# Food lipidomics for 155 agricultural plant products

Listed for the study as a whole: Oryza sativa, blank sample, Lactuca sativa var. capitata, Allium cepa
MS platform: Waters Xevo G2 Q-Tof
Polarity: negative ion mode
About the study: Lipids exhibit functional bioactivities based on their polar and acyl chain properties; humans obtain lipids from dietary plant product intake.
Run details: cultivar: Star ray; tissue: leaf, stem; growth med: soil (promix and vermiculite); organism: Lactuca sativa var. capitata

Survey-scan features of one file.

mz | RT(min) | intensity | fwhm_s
756.442 | 10.77 | 2.4e2 | 3
324.715 | 10.77 | 2.0e2 | 2
952.530 | 10.77 | 1.9e2 | 3
697.481 | 10.77 | 3.8e2 | 3
694.454 | 10.78 | 3.7e2 | 2
729.419 | 10.78 | 1.8e2 | 1
694.443 | 10.79 | 2.6e2 | 2
142.885 | 10.79 | 2.4e2 | 3
696.453 | 10.79 | 3.3e2 | 2
691.436 | 10.79 | 3.2e2 | 3
754.421 | 10.80 | 1.9e2 | 2
199.807 | 10.80 | 1.7e2 | 4
146.962 | 10.80 | 2.8e2 | 2
187.943 | 10.80 | 1.7e2 | 3
485.282 | 10.81 | 2.0e2 | 2
670.449 | 10.81 | 2.4e2 | 2
110.039 | 10.82 | 2.3e2 | 2
696.465 | 10.84 | 4.8e2 | 3
694.453 | 10.84 | 4.5e2 | 2
322.714 | 10.84 | 3.3e2 | 3
106.047 | 10.84 | 1.7e2 | 2
120.058 | 10.84 | 1.6e2 | 2
938.534 | 10.85 | 2.4e2 | 2
951.522 | 10.85 | 2.2e2 | 3
324.710 | 10.85 | 2.1e2 | 3
697.484 | 10.85 | 2.5e2 | 2
694.463 | 10.85 | 5.8e2 | 2
144.883 | 10.86 | 3.5e2 | 1
756.450 | 10.87 | 2.7e2 | 3
199.806 | 10.87 | 1.9e2 | 3
320.716 | 10.87 | 3.6e2 | 2
123.059 | 10.87 | 3.2e2 | 1
107.025 | 10.87 | 1.5e2 | 3
197.807 | 10.89 | 3.0e2 | 3
697.478 | 10.90 | 4.4e2 | 6
127.053 | 10.90 | 2.0e2 | 1
791.408 | 10.90 | 2.1e2 | 2
142.881 | 10.90 | 1.8e2 | 5
146.967 | 10.90 | 1.8e2 | 5
937.538 | 10.91 | 3.9e2 | 5
187.941 | 10.91 | 1.8e2 | 3
195.814 | 10.92 | 2.5e2 | 2
138.024 | 10.92 | 2.2e2 | 1
322.718 | 10.92 | 2.6e2 | 2
938.530 | 10.93 | 5.0e2 | 1
698.478 | 10.93 | 2.2e2 | 3
136.050 | 10.94 | 1.7e2 | 2
134.033 | 10.95 | 2.3e2 | 2
951.519 | 10.95 | 2.0e2 | 3
767.422 | 10.95 | 1.6e2 | 2
696.470 | 10.96 | 4.3e2 | 3
815.432 | 10.96 | 1.6e2 | 2
952.511 | 10.96 | 1.9e2 | 2
320.717 | 10.98 | 3.2e2 | 3
221.847 | 10.98 | 2.5e2 | 2
673.481 | 10.98 | 1.7e2 | 2
937.514 | 10.98 | 3.5e2 | 4
672.469 | 11.00 | 6.7e2 | 2
670.455 | 11.00 | 2.6e2 | 2
951.507 | 11.00 | 2.3e2 | 3
952.522 | 11.01 | 3.4e2 | 1
691.433 | 11.01 | 3.2e2 | 2
320.720 | 11.01 | 3.1e2 | 6
485.280 | 11.01 | 1.8e2 | 3
197.808 | 11.02 | 4.5e2 | 1
195.813 | 11.02 | 2.2e2 | 2
669.449 | 11.03 | 5.2e2 | 3
758.444 | 11.03 | 2.1e2 | 2
673.471 | 11.03 | 4.1e2 | 2
112.998 | 11.04 | 3.0e2 | 1
756.432 | 11.04 | 2.4e2 | 6
119.948 | 11.04 | 1.9e2 | 1
219.843 | 11.04 | 1.7e2 | 2
199.804 | 11.04 | 1.6e2 | 1
197.804 | 11.05 | 1.9e2 | 1
322.714 | 11.05 | 4.2e2 | 3
734.463 | 11.05 | 1.6e2 | 4
124.050 | 11.05 | 1.6e2 | 4
938.532 | 11.05 | 1.6e2 | 1
674.488 | 11.06 | 1.5e2 | 3
136.052 | 11.07 | 2.3e2 | 2
182.838 | 11.07 | 1.7e2 | 2
673.468 | 11.08 | 1.8e2 | 2
110.040 | 11.09 | 2.9e2 | 1
146.961 | 11.10 | 4.0e2 | 2
756.446 | 11.10 | 5.4e2 | 2
324.714 | 11.10 | 1.8e2 | 4
694.453 | 11.11 | 3.8e2 | 2
139.007 | 11.11 | 1.7e2 | 4
691.431 | 11.12 | 3.7e2 | 1
146.965 | 11.12 | 2.8e2 | 2
320.719 | 11.13 | 2.2e2 | 3
758.452 | 11.13 | 2.2e2 | 5
110.045 | 11.13 | 1.7e2 | 2
951.507 | 11.13 | 1.7e2 | 2
670.450 | 11.14 | 3.1e2 | 2
672.464 | 11.15 | 6.5e2 | 3
691.421 | 11.15 | 1.5e2 | 2
127.051 | 11.15 | 2.6e2 | 2
148.052 | 11.15 | 1.7e2 | 1
758.469 | 11.16 | 2.4e2 | 1
144.883 | 11.17 | 3.3e2 | 1
485.273 | 11.17 | 3.4e2 | 1
780.455 | 11.17 | 1.9e2 | 3
318.715 | 11.17 | 1.5e2 | 3
123.055 | 11.18 | 5.4e2 | 1
112.996 | 11.18 | 3.0e2 | 1
146.968 | 11.18 | 1.8e2 | 3
195.812 | 11.19 | 2.7e2 | 3
142.887 | 11.19 | 3.0e2 | 3
691.442 | 11.19 | 2.2e2 | 2
697.473 | 11.20 | 3.6e2 | 8
144.880 | 11.20 | 3.3e2 | 4
672.472 | 11.20 | 6.0e2 | 4
698.490 | 11.21 | 2.5e2 | 1
776.420 | 11.21 | 1.7e2 | 2
669.452 | 11.21 | 6.1e2 | 8
756.450 | 11.21 | 3.5e2 | 1
734.453 | 11.21 | 1.8e2 | 2
937.540 | 11.22 | 3.5e2 | 3
322.714 | 11.22 | 2.8e2 | 3
778.436 | 11.22 | 2.4e2 | 1
757.447 | 11.22 | 1.9e2 | 4
146.963 | 11.22 | 1.9e2 | 2
187.940 | 11.23 | 2.4e2 | 5
669.456 | 11.24 | 4.8e2 | 2
106.040 | 11.24 | 2.1e2 | 6
139.009 | 11.24 | 1.8e2 | 1
673.471 | 11.24 | 3.4e2 | 2
182.835 | 11.24 | 2.3e2 | 2
696.464 | 11.25 | 6.2e2 | 3
142.881 | 11.25 | 2.9e2 | 1
691.433 | 11.26 | 2.9e2 | 1
791.429 | 11.26 | 2.8e2 | 2
669.443 | 11.26 | 4.5e2 | 7
112.997 | 11.27 | 2.1e2 | 1
197.809 | 11.27 | 1.5e2 | 4
698.477 | 11.27 | 1.8e2 | 1
694.455 | 11.28 | 3.8e2 | 4
670.449 | 11.28 | 3.1e2 | 2
691.427 | 11.28 | 2.5e2 | 2
106.041 | 11.28 | 1.8e2 | 1
729.435 | 11.29 | 1.8e2 | 3
148.048 | 11.29 | 1.6e2 | 1
146.970 | 11.30 | 2.2e2 | 3
793.429 | 11.30 | 2.1e2 | 1
137.030 | 11.30 | 2.0e2 | 3
127.053 | 11.30 | 1.7e2 | 3
734.466 | 11.31 | 3.7e2 | 2
756.448 | 11.32 | 2.6e2 | 2
672.472 | 11.33 | 5.2e2 | 2
142.884 | 11.33 | 2.3e2 | 2
181.940 | 11.34 | 2.4e2 | 1
778.422 | 11.34 | 2.0e2 | 2
137.010 | 11.34 | 1.7e2 | 3
124.048 | 11.35 | 2.3e2 | 1
148.053 | 11.35 | 1.6e2 | 2
669.452 | 11.35 | 6.7e2 | 3
696.460 | 11.35 | 4.6e2 | 5
729.425 | 11.36 | 2.2e2 | 3
182.836 | 11.36 | 2.2e2 | 3
781.441 | 11.36 | 1.5e2 | 3
144.882 | 11.36 | 5.0e2 | 2
320.717 | 11.36 | 2.9e2 | 2
123.059 | 11.37 | 2.2e2 | 3
730.421 | 11.37 | 1.6e2 | 2
693.438 | 11.38 | 6.4e2 | 2
670.450 | 11.38 | 2.7e2 | 4
123.053 | 11.38 | 2.4e2 | 1
780.426 | 11.38 | 1.9e2 | 2
127.050 | 11.38 | 2.0e2 | 3
691.429 | 11.39 | 2.4e2 | 2
106.042 | 11.39 | 3.7e2 | 3
697.477 | 11.40 | 4.5e2 | 4
320.713 | 11.40 | 3.2e2 | 2
187.942 | 11.40 | 1.6e2 | 3
137.035 | 11.40 | 1.8e2 | 1
734.470 | 11.41 | 2.5e2 | 2
134.038 | 11.41 | 2.0e2 | 2
673.478 | 11.41 | 2.6e2 | 3
951.507 | 11.41 | 1.6e2 | 3
696.467 | 11.42 | 3.7e2 | 3
324.711 | 11.43 | 2.0e2 | 2
732.446 | 11.43 | 1.6e2 | 2
670.462 | 11.43 | 4.1e2 | 1
734.452 | 11.43 | 2.3e2 | 3
144.881 | 11.44 | 5.0e2 | 2
937.530 | 11.44 | 3.4e2 | 2
142.882 | 11.44 | 2.9e2 | 6
120.060 | 11.44 | 2.0e2 | 2
120.055 | 11.45 | 2.3e2 | 3
855.341 | 11.46 | 1.6e2 | 1
691.422 | 11.46 | 3.8e2 | 2
485.279 | 11.46 | 3.0e2 | 2
670.464 | 11.47 | 2.2e2 | 1
139.009 | 11.48 | 1.7e2 | 3
692.435 | 11.48 | 1.6e2 | 1
672.474 | 11.48 | 5.5e2 | 1
197.810 | 11.48 | 3.6e2 | 2
951.494 | 11.48 | 2.5e2 | 2
322.713 | 11.48 | 2.5e2 | 3
231.930 | 11.49 | 1.7e2 | 3
732.445 | 11.50 | 2.3e2 | 1
324.714 | 11.50 | 1.9e2 | 2
754.452 | 11.50 | 1.5e2 | 2
107.025 | 11.50 | 1.6e2 | 2
791.414 | 11.51 | 2.3e2 | 2
106.040 | 11.52 | 2.6e2 | 3
318.729 | 11.52 | 1.8e2 | 1
769.426 | 11.52 | 2.0e2 | 3
282.924 | 11.52 | 1.9e2 | 1
672.462 | 11.53 | 5.8e2 | 5
938.541 | 11.53 | 2.2e2 | 2
697.469 | 11.54 | 5.3e2 | 2
756.443 | 11.54 | 2.6e2 | 3
137.011 | 11.54 | 2.1e2 | 3
729.419 | 11.54 | 1.6e2 | 3
751.410 | 11.55 | 2.0e2 | 3
669.442 | 11.55 | 3.7e2 | 2
691.428 | 11.56 | 2.8e2 | 2
107.029 | 11.57 | 1.6e2 | 2
485.283 | 11.57 | 2.0e2 | 1
939.543 | 11.58 | 1.8e2 | 2
757.454 | 11.58 | 1.9e2 | 2
139.006 | 11.59 | 1.6e2 | 2
756.440 | 11.59 | 3.2e2 | 1
758.461 | 11.59 | 3.1e2 | 2
146.965 | 11.59 | 3.8e2 | 1
150.068 | 11.59 | 2.6e2 | 1
257.816 | 11.59 | 1.6e2 | 1
938.530 | 11.60 | 2.1e2 | 5
106.042 | 11.60 | 1.9e2 | 2
197.811 | 11.61 | 2.3e2 | 2
757.441 | 11.61 | 1.6e2 | 1
322.714 | 11.62 | 4.3e2 | 4
670.454 | 11.62 | 3.0e2 | 5
110.039 | 11.62 | 3.3e2 | 1
187.942 | 11.62 | 1.8e2 | 2
123.055 | 11.63 | 1.6e2 | 2
694.454 | 11.64 | 5.3e2 | 1
195.807 | 11.65 | 3.6e2 | 2
142.884 | 11.65 | 3.3e2 | 3
195.814 | 11.66 | 1.9e2 | 3
937.533 | 11.66 | 3.2e2 | 2
197.806 | 11.66 | 1.8e2 | 1
124.053 | 11.67 | 2.7e2 | 3
146.966 | 11.67 | 2.3e2 | 3
197.809 | 11.68 | 2.5e2 | 1
485.277 | 11.68 | 2.0e2 | 2
754.431 | 11.68 | 1.6e2 | 1
694.454 | 11.69 | 6.2e2 | 5
144.885 | 11.69 | 3.7e2 | 2
123.058 | 11.69 | 1.9e2 | 3
669.454 | 11.70 | 6.9e2 | 2
187.944 | 11.70 | 2.0e2 | 3
793.427 | 11.70 | 2.0e2 | 1
691.431 | 11.70 | 1.7e2 | 1
697.479 | 11.71 | 4.6e2 | 2
673.475 | 11.71 | 3.2e2 | 4
134.036 | 11.71 | 3.1e2 | 2
670.456 | 11.72 | 3.9e2 | 2
106.040 | 11.72 | 3.2e2 | 3
160.841 | 11.72 | 1.7e2 | 3
320.719 | 11.73 | 3.4e2 | 3
669.441 | 11.74 | 6.1e2 | 1
144.884 | 11.74 | 4.4e2 | 1
734.454 | 11.74 | 2.7e2 | 2
120.054 | 11.74 | 1.6e2 | 2
791.408 | 11.74 | 2.0e2 | 1
127.052 | 11.74 | 1.9e2 | 2
939.542 | 11.74 | 1.7e2 | 2
698.494 | 11.74 | 1.5e2 | 3
937.545 | 11.74 | 3.1e2 | 2
322.717 | 11.75 | 3.5e2 | 5
756.451 | 11.75 | 2.4e2 | 1
696.470 | 11.75 | 6.4e2 | 4
758.456 | 11.75 | 2.6e2 | 2
146.968 | 11.76 | 2.0e2 | 2
730.424 | 11.76 | 2.0e2 | 2
106.044 | 11.78 | 1.8e2 | 2
138.020 | 11.78 | 2.3e2 | 2
197.808 | 11.78 | 1.8e2 | 2
134.032 | 11.79 | 3.0e2 | 2
157.050 | 11.79 | 1.6e2 | 1
125.034 | 11.81 | 3.4e2 | 1
182.838 | 11.81 | 4.2e2 | 2
780.447 | 11.81 | 2.8e2 | 1
691.432 | 11.82 | 2.6e2 | 2
123.059 | 11.82 | 2.1e2 | 2
320.713 | 11.82 | 3.5e2 | 2
756.439 | 11.82 | 2.7e2 | 2
127.051 | 11.83 | 2.5e2 | 2
694.464 | 11.83 | 3.8e2 | 2
758.472 | 11.84 | 2.5e2 | 1
755.429 | 11.84 | 2.7e2 | 2
938.521 | 11.85 | 2.1e2 | 3
142.884 | 11.85 | 2.9e2 | 7
669.452 | 11.86 | 5.6e2 | 7
134.040 | 11.86 | 1.9e2 | 3
698.496 | 11.86 | 1.6e2 | 4
938.547 | 11.87 | 2.8e2 | 3
123.060 | 11.89 | 2.9e2 | 2
320.715 | 11.90 | 6.0e2 | 1
485.286 | 11.90 | 2.2e2 | 2
137.036 | 11.90 | 2.0e2 | 2
121.040 | 11.90 | 1.5e2 | 1
119.947 | 11.91 | 2.7e2 | 2
112.999 | 11.91 | 1.6e2 | 1
182.839 | 11.91 | 2.2e2 | 2
937.525 | 11.92 | 2.2e2 | 5
130.043 | 11.92 | 1.6e2 | 1
485.277 | 11.92 | 3.6e2 | 1
142.883 | 11.92 | 2.5e2 | 3
150.066 | 11.92 | 1.8e2 | 3
669.447 | 11.93 | 7.0e2 | 3
951.527 | 11.93 | 2.3e2 | 4
756.452 | 11.93 | 3.5e2 | 1
148.055 | 11.93 | 1.9e2 | 2
939.526 | 11.93 | 1.6e2 | 5
672.471 | 11.94 | 6.4e2 | 10
146.970 | 11.94 | 2.6e2 | 3
670.462 | 11.94 | 2.5e2 | 3
142.885 | 11.95 | 3.4e2 | 1
324.711 | 11.95 | 2.8e2 | 1
734.458 | 11.95 | 2.0e2 | 3
814.403 | 11.95 | 1.6e2 | 3
195.810 | 11.95 | 4.1e2 | 2
938.534 | 11.96 | 2.6e2 | 1
197.811 | 11.97 | 2.5e2 | 2
123.057 | 11.97 | 1.7e2 | 2
696.468 | 11.97 | 5.1e2 | 10
322.715 | 11.97 | 4.2e2 | 2
231.931 | 11.97 | 1.7e2 | 1
119.949 | 11.98 | 2.2e2 | 1
791.424 | 11.98 | 1.5e2 | 4
288.758 | 11.98 | 1.6e2 | 2
148.047 | 11.98 | 1.8e2 | 3
107.021 | 11.98 | 1.6e2 | 2
669.454 | 11.99 | 6.8e2 | 4
694.457 | 11.99 | 4.8e2 | 1
187.939 | 11.99 | 2.8e2 | 1
144.882 | 12.00 | 3.9e2 | 2
320.724 | 12.00 | 3.0e2 | 1
938.540 | 12.00 | 2.5e2 | 2
146.968 | 12.01 | 2.4e2 | 3
669.441 | 12.01 | 5.1e2 | 2
485.291 | 12.01 | 2.1e2 | 2
734.467 | 12.01 | 1.9e2 | 3
761.433 | 12.01 | 1.5e2 | 3
182.838 | 12.02 | 1.9e2 | 1
322.720 | 12.02 | 2.5e2 | 2
106.044 | 12.03 | 1.8e2 | 1
124.049 | 12.03 | 2.0e2 | 1
937.525 | 12.03 | 3.6e2 | 1
119.945 | 12.03 | 2.9e2 | 2
148.051 | 12.03 | 1.7e2 | 1
755.417 | 12.04 | 1.6e2 | 2
780.439 | 12.05 | 1.7e2 | 1
694.460 | 12.05 | 4.9e2 | 1
672.470 | 12.05 | 4.6e2 | 1
324.716 | 12.05 | 2.4e2 | 2
195.814 | 12.06 | 2.2e2 | 1
134.037 | 12.07 | 2.0e2 | 2
144.882 | 12.07 | 1.9e2 | 2
938.549 | 12.07 | 1.7e2 | 1
110.042 | 12.08 | 2.3e2 | 2
127.051 | 12.08 | 1.8e2 | 2
697.477 | 12.08 | 3.0e2 | 2
137.012 | 12.08 | 1.9e2 | 5
199.804 | 12.08 | 1.6e2 | 3
286.749 | 12.09 | 1.6e2 | 1
669.451 | 12.09 | 6.6e2 | 3
130.046 | 12.09 | 1.5e2 | 3
123.058 | 12.10 | 2.1e2 | 2
756.429 | 12.11 | 3.5e2 | 4
694.452 | 12.12 | 4.2e2 | 3
146.967 | 12.12 | 2.7e2 | 3
739.456 | 12.13 | 2.0e2 | 2
691.431 | 12.13 | 3.8e2 | 3
670.451 | 12.13 | 1.7e2 | 2
672.468 | 12.14 | 5.6e2 | 4
694.444 | 12.14 | 4.0e2 | 1
758.452 | 12.15 | 1.8e2 | 2
696.464 | 12.16 | 4.4e2 | 4
322.718 | 12.16 | 3.7e2 | 4
197.810 | 12.16 | 2.8e2 | 2
669.464 | 12.17 | 5.6e2 | 1
142.884 | 12.17 | 4.3e2 | 2
937.533 | 12.17 | 4.0e2 | 1
144.881 | 12.17 | 3.9e2 | 6
697.482 | 12.17 | 5.5e2 | 4
756.457 | 12.17 | 3.4e2 | 2
146.970 | 12.18 | 4.4e2 | 2
123.057 | 12.18 | 2.4e2 | 3
195.809 | 12.18 | 1.5e2 | 2
110.040 | 12.19 | 3.6e2 | 2
673.477 | 12.19 | 2.1e2 | 1
109.037 | 12.20 | 5.8e2 | 1
692.432 | 12.20 | 2.1e2 | 4
753.430 | 12.20 | 1.8e2 | 2
